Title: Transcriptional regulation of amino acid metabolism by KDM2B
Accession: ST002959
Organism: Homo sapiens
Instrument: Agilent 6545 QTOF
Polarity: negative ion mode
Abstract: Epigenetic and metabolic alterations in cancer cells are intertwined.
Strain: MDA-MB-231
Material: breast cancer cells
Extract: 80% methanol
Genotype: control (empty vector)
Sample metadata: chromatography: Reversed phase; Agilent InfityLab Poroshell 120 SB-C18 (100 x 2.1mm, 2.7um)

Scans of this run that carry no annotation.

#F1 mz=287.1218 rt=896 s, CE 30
picco 287.1233: 100
picco 266.9839: 10
picco 59.0122: 4
picco 247.0000: 3
picco 226.9924: 3
picco 182.9860: 3
picco 70.8849: 2
picco 206.9880: 2
picco 202.9935: 2
picco 269.2121: 1
picco 219.0275: 1
picco 130.0156: 1
picco 163.0160: 1
picco 116.9937: 1
picco 154.9919: 1

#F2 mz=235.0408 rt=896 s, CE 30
picco 103.0001: 100
picco 218.0320: 36
picco 189.0341: 30
picco 214.9923: 30
picco 217.0333: 23
picco 102.0039: 14
picco 89.0036: 13
picco 103.9183: 12
picco 194.9867: 12
picco 235.0440: 12
picco 174.0226: 10
picco 188.0399: 10
picco 191.0146: 7
picco 131.0126: 6
picco 170.9862: 5
picco 173.0253: 5
picco 151.0179: 5
picco 166.9922: 4
picco 186.9975: 4
picco 105.0161: 4
picco 149.8698: 4
picco 162.1390: 3

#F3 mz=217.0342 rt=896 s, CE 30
picco 217.0335: 100
picco 172.0276: 8
picco 86.0087: 6
picco 87.0052: 5
picco 200.0199: 4
picco 199.0227: 3
picco 171.0310: 3
picco 144.0318: 2
picco 115.9196: 1
picco 152.9963: 1
picco 197.0037: 1
picco 133.0094: 1
picco 176.9953: 1
picco 85.0127: 1

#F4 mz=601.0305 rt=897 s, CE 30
picco 396.9883: 100
picco 416.9934: 75
picco 436.9997: 48
picco 376.9819: 36
picco 500.9817: 29
picco 432.9982: 26
picco 480.9984: 21
picco 460.9931: 20
picco 112.9840: 20
picco 197.1507: 18
picco 341.0122: 18
picco 561.0269: 18
picco 210.0437: 18
picco 207.8010: 18
picco 273.1683: 16
picco 72.8748: 16
picco 103.0913: 15

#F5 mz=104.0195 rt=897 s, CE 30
picco 70.7628: 100
picco 69.3053: 35
picco 95.4913: 34
picco 51.2534: 34
picco 61.1696: 33

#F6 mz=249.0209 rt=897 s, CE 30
picco 203.0152: 100
picco 175.0198: 91
picco 202.0180: 52
picco 174.0227: 45
picco 228.9885: 27
picco 219.0274: 25
picco 136.9084: 24
picco 184.0005: 21
picco 218.0315: 21
picco 112.9840: 13
picco 204.9413: 13
picco 221.0272: 12
picco 103.0000: 12
picco 188.9949: 10
picco 231.0522: 9
picco 209.0024: 9
picco 220.0301: 8
picco 79.9559: 8
picco 145.0090: 7
picco 232.0481: 6
picco 203.9432: 6
picco 157.0081: 6

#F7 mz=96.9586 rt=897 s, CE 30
picco 78.9576: 100
picco 96.9586: 97

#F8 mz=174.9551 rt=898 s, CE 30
picco 146.9596: 100
picco 174.9560: 13
picco 160.9763: 10
picco 118.9649: 8

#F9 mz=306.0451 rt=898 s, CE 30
picco 175.0194: 100
picco 174.0224: 80
picco 288.0342: 61
picco 289.0289: 25
picco 287.0400: 21
picco 131.0126: 18
picco 244.0264: 13
picco 262.0391: 13
picco 266.9841: 13
picco 130.0151: 12
picco 173.0274: 11
picco 263.0359: 6
picco 245.0237: 6
picco 247.0000: 4
picco 264.9890: 4
picco 261.0403: 4
picco 216.9880: 4

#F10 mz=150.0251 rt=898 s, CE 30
picco 105.0161: 100
picco 104.0189: 65
picco 131.0123: 15
picco 130.0156: 12
picco 92.9278: 7
picco 94.9247: 4

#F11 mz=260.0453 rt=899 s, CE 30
picco 130.0156: 100
picco 129.0201: 51
picco 131.0126: 27
picco 217.0333: 26
picco 243.0311: 12
picco 216.0390: 10
picco 218.0313: 10
picco 260.0467: 8
picco 242.0355: 8
picco 128.0238: 5

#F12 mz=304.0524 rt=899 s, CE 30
picco 174.0226: 100
picco 173.0275: 70
picco 287.0408: 59
picco 286.0419: 46
picco 264.9874: 20
picco 261.0404: 19
picco 130.0156: 18
picco 175.0198: 17
picco 282.9787: 13
picco 244.9837: 12
picco 216.9880: 10
picco 172.0301: 8
picco 243.0314: 8
picco 284.9986: 8
picco 131.0126: 7
picco 129.0202: 7
picco 220.9836: 7
picco 181.0066: 6
picco 258.0421: 6
picco 154.9919: 6
picco 262.0393: 6
picco 244.0263: 4

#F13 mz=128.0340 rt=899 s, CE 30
picco 128.0333: 100
picco 71.5180: 22
picco 109.4784: 18
picco 66.6769: 16
picco 76.6720: 16
picco 87.0886: 16
picco 52.6759: 15
picco 77.7004: 14

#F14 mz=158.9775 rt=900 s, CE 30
picco 131.0126: 100
picco 130.0155: 43
picco 114.9875: 23
picco 102.9871: 12
picco 86.9923: 8
picco 131.9838: 6
picco 116.9277: 5
picco 97.0647: 4

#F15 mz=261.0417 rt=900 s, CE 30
picco 130.0156: 100
picco 131.0126: 56
picco 218.0315: 23
picco 129.0201: 22
picco 217.0334: 17
picco 243.0312: 10
picco 261.0404: 10
picco 244.0263: 8
picco 219.0270: 3

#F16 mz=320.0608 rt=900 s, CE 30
picco 175.0195: 100
picco 174.0222: 90
picco 302.0512: 69
picco 189.0338: 50
picco 188.0399: 43
picco 303.0495: 31
picco 146.9596: 31
picco 301.0529: 29
picco 288.0346: 28
picco 276.0557: 25
picco 298.9925: 25
picco 131.0126: 25
picco 238.9929: 24
picco 214.9948: 24
picco 130.0156: 21
picco 254.9871: 20
picco 260.9964: 17
picco 278.9849: 17
picco 231.0522: 15
picco 145.0288: 15
picco 216.9880: 14
picco 287.0403: 14

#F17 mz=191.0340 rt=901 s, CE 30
picco 102.9474: 100
picco 146.9376: 35
picco 87.9240: 5
picco 103.9192: 5

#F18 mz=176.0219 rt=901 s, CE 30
picco 146.9596: 100
picco 113.0009: 18
picco 92.9941: 12
picco 160.9760: 9
picco 118.9647: 9
picco 176.0213: 7
picco 131.0121: 7
picco 130.0156: 6
picco 147.9634: 5
picco 70.0056: 5

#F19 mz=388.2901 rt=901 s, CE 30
picco 102.0547: 100
picco 283.2769: 11
picco 328.9823: 10
picco 75.0070: 8
picco 103.0585: 7
picco 348.9860: 7
picco 309.0004: 6
picco 71.9173: 4
picco 304.9802: 4
picco 298.1118: 3
picco 202.8975: 3
picco 91.9859: 3
picco 368.9750: 3
picco 283.9837: 3
picco 63.0915: 3

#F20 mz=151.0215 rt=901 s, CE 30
picco 105.0161: 100
picco 104.0198: 17
picco 131.0127: 14
picco 92.9278: 4
picco 130.0156: 4

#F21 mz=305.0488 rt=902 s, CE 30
picco 174.0224: 100
picco 175.0196: 43
picco 287.0403: 41
picco 288.0341: 41
picco 173.0273: 32
picco 244.9825: 13
picco 130.0155: 13
picco 264.9880: 10
picco 261.0402: 10
picco 262.0391: 9
picco 131.0126: 9
picco 244.0267: 9
picco 243.0314: 8
picco 286.0420: 8
picco 220.9836: 6
picco 284.9986: 6
picco 216.9880: 4

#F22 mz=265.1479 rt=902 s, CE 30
picco 265.1486: 100
picco 96.9585: 16
picco 219.0275: 10
picco 112.9842: 9
picco 131.0125: 7
picco 102.9998: 7
picco 244.9820: 7
picco 133.0167: 6
picco 175.0196: 6
picco 247.0224: 6
picco 68.9944: 3
picco 216.9880: 3
picco 235.0201: 3
picco 221.0303: 3
picco 224.9977: 3
picco 218.0194: 2
picco 204.9914: 2
picco 194.9867: 2
picco 178.9909: 1
picco 233.2024: 1
picco 132.0212: 1
picco 176.9953: 1

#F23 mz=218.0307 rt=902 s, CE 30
picco 218.0315: 100
picco 87.0052: 6
picco 173.0227: 5
picco 172.0279: 5
picco 86.0087: 2
picco 200.0194: 2
picco 144.0317: 2
picco 145.0290: 2
picco 201.0164: 1
picco 198.9802: 1

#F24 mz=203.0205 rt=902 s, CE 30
picco 158.0113: 100
picco 157.0138: 31
picco 130.0157: 17
picco 129.0201: 5
picco 159.9545: 5

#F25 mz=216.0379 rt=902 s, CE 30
picco 216.0390: 100
picco 86.0088: 12
picco 171.0301: 9
picco 199.0221: 6
picco 87.0054: 4
picco 194.9867: 3
picco 85.0120: 3
picco 152.9963: 3
picco 197.0011: 3
picco 143.0352: 2
picco 198.0253: 2
picco 133.0094: 2
picco 176.9976: 2
picco 64.9879: 1
picco 59.0341: 1

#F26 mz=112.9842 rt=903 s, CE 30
picco 68.9945: 100
picco 112.9840: 4
picco 71.5777: 3

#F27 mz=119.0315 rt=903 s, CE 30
picco 71.3451: 100
picco 61.9378: 45
picco 100.3609: 45

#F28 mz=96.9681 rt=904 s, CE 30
picco 78.9576: 100
picco 79.9559: 5

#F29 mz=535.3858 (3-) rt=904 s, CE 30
picco 474.9860: 100
picco 489.3795: 70
picco 390.9786: 68
picco 434.9878: 63
picco 454.9877: 60
picco 414.9845: 57
picco 494.9947: 56
picco 514.9886: 56
picco 394.9935: 49
picco 408.9884: 45
picco 410.9884: 42
picco 426.9853: 26
picco 366.9798: 24
picco 428.9925: 23
picco 368.9750: 21
picco 404.9933: 20
picco 386.9865: 19
picco 378.9823: 17
picco 388.9799: 17
picco 447.0118: 17
picco 495.9885: 16
picco 430.9969: 15

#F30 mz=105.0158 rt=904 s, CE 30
picco 70.5538: 100
picco 97.7174: 39
picco 105.0161: 30
picco 64.2724: 27
picco 52.7278: 26
